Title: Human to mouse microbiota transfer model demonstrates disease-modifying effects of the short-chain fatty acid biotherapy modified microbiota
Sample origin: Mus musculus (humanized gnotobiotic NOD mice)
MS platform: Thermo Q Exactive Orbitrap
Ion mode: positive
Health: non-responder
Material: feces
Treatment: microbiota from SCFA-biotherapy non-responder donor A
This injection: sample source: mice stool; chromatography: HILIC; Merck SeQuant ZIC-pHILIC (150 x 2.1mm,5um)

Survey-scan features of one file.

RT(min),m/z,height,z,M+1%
15.18,231.1092,2.6e6,-,-
15.18,238.0926,2.5e6,-,-
15.18,305.1828,2.1e6,-,-
15.18,415.1828,1.5e6,-,-
15.19,335.0643,6.1e6,-,-
15.19,313.1395,2.0e6,-,-
15.19,398.2025,1.8e6,-,-
15.21,418.2024,4.8e6,-,-
15.21,245.1136,2.2e6,-,-
15.21,88.0394,1.6e6,-,-
15.21,424.2189,1.6e6,-,-
15.21,639.2831,1.4e6,-,-
15.22,387.1764,2.7e6,-,-
15.22,241.0824,2.5e6,-,-
15.22,116.0344,1.7e6,-,-
15.22,123.0556,1.3e6,-,-
15.24,371.2295,3.0e6,-,-
15.24,358.1016,2.8e6,-,-
15.24,354.2029,1.8e6,-,-
15.24,139.0556,1.5e6,-,-
15.24,338.1716,1.2e6,-,-
15.25,347.1933,3.6e6,1,22
15.25,248.0591,2.1e6,-,-
15.25,386.2036,1.9e6,-,-
15.25,301.6489,1.7e6,-,-
15.25,330.1751,1.6e6,-,-
15.25,437.2247,1.5e6,-,-
15.27,376.1842,4.3e6,-,-
15.28,307.1501,4.9e6,-,-
15.28,118.0711,4.1e6,-,-
15.28,118.0983,3.2e6,-,-
15.28,336.0484,2.6e6,-,-
15.30,331.1253,6.1e6,1,16
15.30,174.0878,3.5e6,-,-
15.30,291.1555,3.1e6,-,-
15.30,279.1344,1.6e6,-,-
15.30,481.2153,1.3e6,-,-
15.30,132.0771,1.3e6,-,-
15.30,379.1873,1.3e6,-,-
15.31,275.1361,2.7e6,-,-
15.33,118.0795,4.7e6,-,-
15.33,118.0747,3.8e6,-,-
15.33,344.2548,1.3e6,-,-
15.34,219.0980,4.8e6,-,-
15.34,232.0457,2.3e6,-,-
15.34,460.2038,1.2e6,-,-
15.36,205.0824,5.0e6,-,-
15.36,118.0934,4.7e6,-,-
15.36,268.1287,2.4e6,-,-
15.36,118.1194,2.3e6,-,-
15.36,247.1440,1.3e6,-,-
15.37,495.2881,2.7e6,-,-
15.37,104.0825,1.4e6,-,-
15.37,104.0601,1.3e6,-,-
15.39,86.0601,6.3e6,-,-
15.39,333.1772,2.3e6,1,27
15.39,130.1593,2.2e6,-,-
15.39,432.1735,1.4e6,-,-
15.40,301.1389,5.1e6,-,-
15.40,331.1499,3.5e6,-,-
15.40,119.0837,3.0e6,-,-
15.40,126.0222,3.0e6,-,-
15.40,287.1359,1.4e6,-,-
15.42,118.0953,5.6e6,-,-
15.42,203.1145,5.3e6,-,-
15.42,403.1354,2.1e6,-,-
15.42,374.1444,1.4e6,-,-
15.42,139.0685,1.3e6,-,-
15.43,86.0602,5.4e6,-,-
15.43,373.1597,4.8e6,-,-
15.43,346.1695,2.0e6,-,-
15.45,266.0879,3.4e6,-,-
15.45,234.1343,2.9e6,-,-
15.45,275.1736,2.7e6,-,-
15.45,329.1933,2.5e6,-,-
15.45,572.8141,1.5e6,-,-
15.45,253.1116,1.4e6,-,-
15.45,301.1873,1.3e6,-,-
15.45,277.1702,1.2e6,-,-
15.47,371.1450,1.2e6,-,-
15.48,148.0972,6.3e6,1,10
15.48,104.0636,1.2e6,-,-
15.50,245.1864,1.5e6,-,-
15.51,212.1217,6.2e6,2,34
15.51,352.1605,3.8e6,1,23
15.51,447.2091,3.7e6,-,-
15.51,97.9915,2.1e6,-,-
15.51,118.1028,2.1e6,-,-
15.51,163.0606,1.8e6,-,-
15.53,128.0708,3.4e6,-,-
15.53,310.1766,2.9e6,-,-
15.53,368.1943,2.7e6,-,-
15.53,332.1939,2.6e6,-,-
15.53,280.1396,2.1e6,-,-
15.53,162.0876,1.9e6,-,-
15.53,122.0813,1.9e6,-,-
15.53,254.0696,1.4e6,-,-
15.54,263.1241,2.0e6,-,-
15.54,224.0669,1.7e6,-,-
15.54,283.1409,1.7e6,-,-
15.54,572.3119,1.7e6,-,-
15.54,295.1655,1.6e6,-,-
15.54,330.1185,1.3e6,-,-
15.54,458.2263,1.3e6,-,-
15.54,245.1500,1.2e6,-,-
15.56,321.1296,3.9e6,-,-
15.56,327.1548,2.5e6,1,24
15.56,469.2032,1.7e6,-,-
15.56,314.6566,1.5e6,-,-
15.56,418.2307,1.2e6,-,-
15.56,383.1787,1.2e6,-,-
15.57,277.1399,5.2e6,1,15
15.57,274.0923,2.6e6,-,-
15.59,184.0739,4.6e6,-,-
15.59,287.1235,1.4e6,-,-
15.60,285.1447,4.2e6,1,21
15.62,299.1603,2.4e6,1,34
15.62,129.0549,1.3e6,-,-
15.63,248.1134,3.6e6,-,-
15.63,184.0280,2.4e6,-,-
15.63,397.2336,1.9e6,-,-
15.65,288.1198,2.4e6,-,-
15.65,336.1408,2.3e6,-,-
15.65,452.2143,1.9e6,-,-
15.65,320.0959,1.2e6,-,-
15.65,187.0720,1.2e6,-,-
15.66,272.1602,2.6e6,-,-
15.66,279.0481,1.4e6,-,-
15.66,365.1063,1.2e6,-,-
15.68,195.0295,5.5e6,1,13
15.68,382.1724,3.6e6,-,-
15.68,436.1845,3.3e6,1,32
15.68,241.1188,2.6e6,-,-
15.68,264.6192,2.5e6,2,38
15.68,304.1511,1.7e6,-,-
15.68,375.1988,1.6e6,-,-
15.69,323.1453,4.6e6,1,18
15.69,316.1868,1.9e6,-,-
15.69,401.1915,1.7e6,-,-
15.71,231.0981,2.6e6,-,-
15.71,343.1863,2.0e6,-,-
15.71,446.1961,2.0e6,-,-
15.71,205.1189,1.2e6,-,-
15.72,246.1090,4.3e6,1,10
15.72,404.2164,1.9e6,-,-
15.72,296.0981,1.4e6,-,-
15.72,262.1039,1.3e6,-,-
15.74,290.0875,4.8e6,1,17
15.74,348.0708,1.3e6,-,-
15.75,324.1295,4.5e6,-,-
15.75,284.1727,3.0e6,-,-
15.75,342.1670,2.6e6,-,-
15.75,238.0927,2.6e6,-,-
15.75,340.1876,1.7e6,1,22
15.75,309.1818,1.4e6,-,-
15.77,406.1464,1.9e6,-,-
15.77,360.1739,1.9e6,-,-
15.77,117.0549,1.6e6,-,-
15.77,433.1937,1.2e6,-,-
15.78,273.0611,1.8e6,-,-
15.80,165.0955,3.8e6,-,-
15.80,398.1328,2.8e6,-,-
15.80,168.0789,2.6e6,-,-
15.80,202.0483,1.8e6,-,-
15.80,232.0820,1.4e6,-,-
15.80,156.5931,1.3e6,-,-
15.81,367.1141,2.9e6,-,-
15.81,317.1456,2.3e6,-,-
15.81,300.1922,2.1e6,-,-
15.81,310.1503,2.0e6,-,-
15.83,264.1712,1.6e6,-,-
15.84,269.1864,5.9e6,1,19
15.84,389.1187,3.5e6,-,-
15.84,347.1928,2.7e6,1,27
15.84,235.0928,1.6e6,-,-
15.84,289.1628,1.4e6,-,-
15.84,268.1038,1.3e6,-,-
15.84,216.0574,1.2e6,-,-
15.86,198.0856,2.2e6,-,-
15.86,233.1249,2.0e6,-,-
15.86,230.0776,1.6e6,-,-
15.88,354.1661,2.4e6,1,39
15.88,113.0711,2.2e6,-,-
15.88,339.1547,1.8e6,-,-
15.88,492.1937,1.5e6,-,-
15.89,127.0687,5.2e6,-,-
15.91,225.1240,1.8e6,-,-
15.91,296.1611,1.6e6,-,-
15.91,344.1569,1.2e6,-,-
15.92,434.2146,2.6e6,-,-
15.94,203.1397,2.0e6,-,-
15.94,209.1402,1.9e6,-,-
15.94,132.1023,1.4e6,-,-
15.94,176.1285,1.4e6,-,-
15.95,370.1728,5.6e6,-,-
15.95,392.1326,1.4e6,-,-
15.97,303.1789,4.5e6,-,-
15.97,330.1187,1.4e6,-,-
16.00,278.1868,1.7e6,-,-
16.01,418.2054,3.9e6,-,-
16.01,222.0978,1.4e6,-,-
16.03,253.1189,1.5e6,-,-
16.03,325.1764,1.2e6,-,-
16.03,346.2133,1.2e6,-,-
16.04,360.1486,5.6e6,-,-
16.04,351.1763,3.4e6,-,-
16.04,266.1868,2.5e6,-,-
16.06,200.6013,3.5e6,-,-
16.06,209.6066,3.3e6,2,18
16.06,260.0770,1.8e6,-,-
16.06,366.1302,1.8e6,-,-
16.06,329.0980,1.5e6,-,-
16.06,361.1835,1.5e6,-,-
16.07,472.2084,2.5e6,-,-
16.07,310.1770,2.4e6,-,-
16.07,390.1991,2.1e6,-,-
16.07,399.1759,1.4e6,-,-
16.07,393.1875,1.3e6,-,-
16.07,419.2107,1.2e6,-,-
16.09,132.0658,1.8e6,-,-
16.09,295.1056,1.4e6,-,-
16.10,271.1288,3.0e6,-,-
16.10,307.0963,1.6e6,-,-
16.10,291.1685,1.5e6,-,-
16.10,295.1658,1.3e6,-,-
16.12,257.1502,6.1e6,1,14
16.12,319.1613,5.2e6,1,16
16.12,381.0799,4.9e6,1,14
16.12,256.1064,3.1e6,-,-
16.12,314.1838,1.8e6,-,-
16.12,228.0621,1.2e6,-,-
16.12,486.1828,1.2e6,-,-
16.14,286.1765,2.9e6,1,17
16.14,171.1497,1.2e6,-,-
16.15,335.1579,1.4e6,-,-
16.17,417.1861,2.6e6,-,-
16.17,373.1602,1.4e6,-,-
16.17,368.1824,1.2e6,-,-
16.20,343.1608,1.4e6,-,-
16.23,98.0602,4.7e6,1,7
16.23,360.1681,2.6e6,-,-
16.23,261.1447,2.1e6,-,-
16.23,318.1791,1.5e6,-,-
16.24,407.2298,1.9e6,-,-
16.24,456.2129,1.6e6,-,-
16.24,220.1190,1.4e6,-,-
16.26,291.1538,2.5e6,-,-
16.26,391.1839,1.3e6,-,-
16.27,338.1834,2.2e6,-,-
16.27,192.1390,1.3e6,-,-
16.29,285.1569,1.3e6,-,-
16.30,511.2927,1.1e6,-,-
16.32,261.1565,5.3e6,-,-
16.32,309.1295,1.4e6,-,-
16.32,362.1647,1.3e6,-,-
16.33,289.1638,6.2e6,-,-
16.33,197.0985,3.4e6,2,19
16.33,290.1473,2.7e6,-,-
16.33,299.1129,1.6e6,-,-
16.35,271.1411,3.0e6,2,38
16.35,296.1345,1.5e6,-,-
16.38,94.9298,5.3e6,-,-
16.38,326.0496,3.2e6,-,-
16.38,264.0719,2.5e6,-,-
16.38,358.2095,1.4e6,-,-
16.38,357.2022,1.3e6,-,-
16.41,234.1453,4.5e6,1,13
16.41,168.0296,2.4e6,-,-
16.41,267.1349,2.0e6,-,-
16.41,289.1503,1.9e6,-,-
16.43,218.0432,1.7e6,-,-
16.43,236.1135,1.4e6,-,-
16.43,347.1678,1.3e6,-,-
16.44,317.1467,2.4e6,-,-
16.44,262.0498,2.0e6,-,-
16.46,262.1398,3.1e6,-,-
16.46,359.1810,1.2e6,-,-
16.47,361.1842,1.2e6,-,-
16.47,402.2021,1.2e6,-,-
16.49,404.2149,3.6e6,-,-
16.49,367.0544,1.2e6,-,-
16.49,277.1509,1.2e6,-,-
16.50,274.1279,4.4e6,2,22
16.50,261.0491,1.6e6,-,-
16.50,282.1936,1.6e6,-,-
16.50,258.1454,1.4e6,-,-
16.52,335.1009,3.2e6,-,-
16.52,278.0877,2.0e6,-,-
16.52,185.0563,1.3e6,-,-
16.53,263.1608,6.1e6,-,-
16.53,233.1291,1.4e6,-,-
16.53,297.1802,1.2e6,-,-
16.55,329.0983,4.2e6,1,15
16.55,377.1542,2.7e6,1,24
16.55,246.1275,2.3e6,-,-
16.55,301.1167,1.2e6,-,-
16.56,204.1349,5.7e6,1,13
16.56,305.1471,1.5e6,-,-
16.56,531.2684,1.4e6,1,38
16.56,234.1090,1.4e6,-,-
16.56,174.1131,1.4e6,-,-
16.58,253.1189,2.0e6,1,25
16.59,304.1182,1.5e6,-,-
16.59,297.2002,1.3e6,-,-
16.59,242.0907,1.2e6,-,-
16.61,296.1974,3.6e6,-,-
16.64,413.2291,1.9e6,-,-
16.65,407.2297,1.7e6,1,23
16.65,96.9279,1.5e6,-,-
16.65,372.1142,1.3e6,-,-
16.67,148.0972,5.8e6,-,-
16.67,329.1565,3.3e6,-,-
16.67,246.1091,2.7e6,-,-
16.67,543.1338,2.4e6,-,-
16.69,393.2142,2.1e6,1,21
16.69,346.1769,1.5e6,-,-
16.70,160.9018,5.0e6,-,-
16.70,260.1248,1.4e6,-,-
16.70,405.1869,1.3e6,-,-
16.73,522.2039,3.9e6,-,-
16.75,178.8739,3.1e6,-,-
16.75,192.1241,1.2e6,-,-
16.76,491.3004,2.6e6,-,-
16.76,287.1010,1.7e6,-,-
16.76,429.1276,1.2e6,-,-
16.78,205.1192,1.4e6,-,-
16.78,272.6587,1.3e6,-,-
16.79,350.1459,3.3e6,-,-
16.81,202.1319,2.5e6,2,22
16.81,314.1352,1.2e6,-,-
16.82,347.2295,1.4e6,-,-
16.85,132.1022,3.9e6,-,-
16.85,359.1674,3.1e6,-,-
16.85,285.1813,1.7e6,-,-
16.85,372.1922,1.7e6,-,-
16.85,270.0970,1.3e6,-,-
16.87,247.1407,6.3e6,1,9
16.87,717.4682,1.5e6,-,-
16.87,289.0673,1.4e6,-,-
16.87,194.8776,1.2e6,-,-
16.88,160.1337,1.9e6,-,-
16.88,329.2073,1.3e6,-,-
16.93,191.1397,1.2e6,-,-
16.99,346.0842,1.6e6,1,19
17.01,227.1145,3.0e6,-,-
17.01,308.1283,2.5e6,-,-
17.01,354.1406,1.9e6,-,-
17.02,420.1975,2.3e6,-,-
17.02,302.1715,1.5e6,-,-
17.02,362.1694,1.5e6,-,-
17.04,309.0869,2.5e6,1,14
17.04,399.2257,2.3e6,1,19
17.04,395.0738,1.8e6,-,-
17.04,198.1608,1.2e6,-,-
17.05,485.8196,3.5e6,-,-
17.07,369.1789,1.7e6,1,30
17.07,435.2083,1.5e6,-,-
17.07,449.2403,1.3e6,-,-
17.08,279.1557,3.2e6,-,-
17.08,216.1712,1.4e6,-,-
17.08,273.1578,1.2e6,-,-
17.10,94.9298,4.7e6,-,-
17.10,324.2151,1.6e6,-,-
17.10,490.1809,1.5e6,-,-
17.10,218.1253,1.2e6,-,-
17.10,256.1746,1.2e6,-,-
17.11,486.3209,2.0e6,2,41
17.13,349.1361,5.2e6,-,-
17.13,338.1754,2.8e6,2,32
17.13,341.1441,2.0e6,-,-
17.13,345.1641,1.9e6,-,-
17.13,287.1430,1.6e6,-,-
17.14,684.2557,1.9e6,-,-
17.14,359.1162,1.5e6,-,-
17.16,337.1729,2.7e6,-,-
17.16,516.2048,1.4e6,-,-
17.17,293.1713,4.4e6,-,-
17.17,334.1291,1.8e6,-,-
17.19,391.1836,5.1e6,-,-
17.19,421.1941,2.1e6,1,15
17.19,279.6873,1.4e6,2,38
17.20,491.2464,1.5e6,-,-
17.22,176.1287,1.4e6,-,-
17.23,308.1709,5.8e6,-,-
17.23,364.1010,2.3e6,-,-
17.23,387.1622,1.5e6,-,-
17.29,352.1147,2.8e6,-,-
17.31,302.1354,1.7e6,-,-
17.32,344.1566,4.5e6,-,-
17.32,258.0978,3.1e6,1,16
17.32,279.0271,1.6e6,-,-
17.34,453.2065,3.4e6,-,-
17.34,277.1516,2.8e6,-,-
17.34,365.1678,2.6e6,-,-
17.36,326.1444,2.1e6,-,-
17.40,198.1132,2.3e6,-,-
17.40,425.2144,1.7e6,-,-
17.42,463.2038,4.9e6,1,26
17.42,353.1140,1.4e6,-,-
17.42,413.1222,1.2e6,-,-
